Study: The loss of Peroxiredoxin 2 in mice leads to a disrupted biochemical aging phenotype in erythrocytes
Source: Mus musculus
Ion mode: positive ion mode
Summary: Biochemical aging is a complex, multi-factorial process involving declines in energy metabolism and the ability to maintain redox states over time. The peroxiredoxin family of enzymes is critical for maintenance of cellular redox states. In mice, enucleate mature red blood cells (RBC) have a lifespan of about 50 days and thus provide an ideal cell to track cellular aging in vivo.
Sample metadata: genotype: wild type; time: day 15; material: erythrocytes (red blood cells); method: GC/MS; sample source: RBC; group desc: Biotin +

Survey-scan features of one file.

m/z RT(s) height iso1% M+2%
151.2 883 1.1e6 - -
373.4 883 1.0e6 - -
165.2 883 7.9e5 - -
261.3 883 7.4e5 25 15
164.3 883 5.8e5 - -
332.4 883 5.5e5 - -
166.2 883 5.3e5 - -
139.2 883 4.6e5 - -
152.2 883 4.1e5 - -
218.3 883 4.1e5 - -
167.2 883 3.5e5 - -
220.3 883 3.5e5 - -
464.5 883 3.5e5 39 -
178.2 883 3.1e5 - -
125.1 883 1.0e6 - -
76.1 883 9.2e5 - -
328.1 883 7.4e5 - -
150.2 883 7.3e5 - -
113.1 883 6.2e5 - -
164.2 883 5.7e5 - -
136.2 883 5.4e5 - -
260.3 883 5.3e5 - -
124.1 883 5.2e5 - -
153.2 883 4.6e5 - -
112.1 883 4.6e5 - -
126.2 883 3.7e5 - -
358.4 883 3.7e5 - -
99.1 883 3.4e5 - -
449.4 883 3.2e5 29 -
368.4 884 6.6e6 31 6
353.3 884 4.9e6 26 8
328.4 884 3.3e6 - -
247.3 884 2.5e6 20 8
458.4 884 1.9e6 28 14
327.3 884 1.3e6 - -
163.2 884 1.3e6 - -
275.3 884 1.3e6 22 -
199.2 884 1.1e6 - -
111.1 884 1.1e6 - -
219.3 884 1.0e6 - -
367.3 884 1.0e6 - -
94.1 884 1.0e6 - -
443.4 884 9.7e5 41 13
177.2 884 8.5e5 - -
158.2 884 8.3e5 - -
137.2 884 8.2e5 - -
193.2 884 8.1e5 - -
187.2 884 7.9e5 - -
127.1 884 7.9e5 - -
68.2 884 7.6e5 - -
206.3 884 7.5e5 - -
459.4 884 7.5e5 35 12
191.2 884 6.9e5 - -
214.3 884 6.7e5 - -
274.4 884 6.7e5 - -
259.3 884 6.3e5 - -
301.2 884 6.0e5 - -
197.2 884 5.3e5 - -
115.1 884 5.3e5 - -
179.3 884 5.2e5 - -
341.1 884 5.1e5 - -
339.3 884 4.9e5 - -
181.2 884 4.8e5 - -
325.4 884 4.7e5 - -
196.2 884 4.6e5 - -
352.1 884 4.3e5 - -
221.2 884 4.2e5 - -
245.2 884 3.9e5 - -
311.4 884 3.4e5 28 30
365.9 884 3.3e5 - -
457.4 884 3.3e5 - -
198.1 884 3.1e5 - -
129.0 884 2.0e7 16 19
73.0 884 1.4e7 9 -
329.4 884 1.2e7 22 4
75.0 884 7.8e6 - -
95.1 884 6.8e6 12 25
119.1 884 5.7e6 - -
121.1 884 5.6e6 17 -
57.1 884 4.8e6 7 8
145.1 884 4.8e6 - -
55.1 884 4.6e6 - -
81.1 884 4.5e6 13 -
107.1 884 4.4e6 - -
105.1 884 4.1e6 - -
69.1 884 4.0e6 - -
93.1 884 3.9e6 - -
71.1 884 3.8e6 12 -
133.1 884 3.4e6 - -
91.1 884 3.3e6 - -
147.1 884 3.3e6 - -
159.2 884 3.3e6 - -
109.1 884 3.2e6 - -
120.1 884 3.2e6 - -
143.1 884 3.0e6 - -
67.1 884 2.8e6 - -
79.1 884 2.6e6 - -
213.2 884 2.5e6 - -
83.1 884 2.4e6 11 24
161.2 884 2.4e6 - -
255.3 884 2.3e6 22 8
135.1 884 2.3e6 - -
117.1 884 2.0e6 - -
128.1 884 2.0e6 - -
160.2 884 2.0e6 - -
146.2 884 1.8e6 - -
123.1 884 1.8e6 - -
173.2 884 1.8e6 - -
144.2 884 1.6e6 - -
149.2 884 1.5e6 - -
108.2 884 1.5e6 - -
217.2 884 1.4e6 - -
106.1 884 1.4e6 - -
203.2 884 1.4e6 25 -
132.2 884 1.4e6 - -
157.2 884 1.3e6 - -
148.1 884 1.2e6 - -
175.2 884 1.1e6 - -
201.2 884 1.1e6 - -
134.2 884 1.1e6 - -
118.1 884 1.1e6 - -
92.1 884 1.0e6 - -
56.2 884 1.0e6 - -
77.0 884 1.0e6 - -
189.2 884 1.0e6 - -
215.3 884 9.9e5 - -
155.1 884 9.2e5 - -
326.3 884 8.7e5 - -
171.2 884 8.5e5 - -
233.3 884 8.4e5 - -
205.2 884 8.1e5 - -
185.2 884 7.8e5 - -
162.2 884 7.1e5 - -
174.2 884 6.8e5 - -
80.2 884 6.7e5 - -
70.2 884 6.6e5 - -
110.2 884 6.6e5 - -
116.1 884 6.4e5 - -
227.2 884 6.1e5 - -
142.1 884 6.1e5 - -
246.3 884 6.1e5 - -
229.2 884 6.1e5 19 -
156.2 884 5.9e5 - -
340.5 884 5.8e5 - -
273.3 884 5.4e5 - -
104.1 884 5.0e5 - -
228.2 884 4.9e5 - -
101.1 884 4.9e5 - -
169.2 884 4.8e5 - -
200.3 884 4.7e5 - -
202.3 884 4.7e5 - -
61.1 884 4.6e5 - -
53.1 884 4.6e5 - -
78.1 884 4.4e5 - -
183.2 884 4.3e5 - -
241.3 884 4.2e5 - -
141.2 884 4.1e5 - -
195.2 884 3.9e5 - -
172.2 884 3.9e5 - -
103.1 884 3.9e5 - -
186.2 884 3.9e5 - -
188.2 884 3.8e5 - -
89.1 884 3.6e5 - -
216.2 884 3.4e5 - -
231.3 884 3.4e5 - -
190.3 884 3.3e5 - -
212.2 884 3.3e5 - -
54.2 884 3.2e5 - -
283.2 884 3.1e5 - -
211.3 884 3.1e5 - -
90.2 884 3.1e5 - -
198.6 884 3.0e5 - -
313.3 884 2.9e5 - -
194.2 884 2.8e5 - -
206.5 904 5.2e5 - -
72.4 908 3.3e5 - -
206.4 914 3.8e5 - -
206.1 917 3.0e5 - -
206.0 926 3.3e5 - -
206.4 938 3.3e5 - -
206.1 941 3.7e5 - -
72.5 949 4.5e5 - -
206.6 955 5.8e5 - -
311.3 955 3.1e5 - -
206.6 959 5.8e5 - -
206.4 966 5.3e5 - -
311.3 984 8.3e5 31 11
280.6 985 3.4e5 - -
72.5 986 3.1e5 - -
72.4 996 3.3e5 - -
206.1 1013 4.0e5 - -
206.5 1035 4.6e5 - -
146.8 1040 3.6e5 - -
206.1 1043 3.0e5 - -
206.4 1045 3.7e5 - -
72.4 1050 5.0e5 - -
206.2 1058 2.9e5 - -
206.6 1064 4.6e5 - -
206.1 1072 2.9e5 - -
206.4 1077 3.6e5 - -
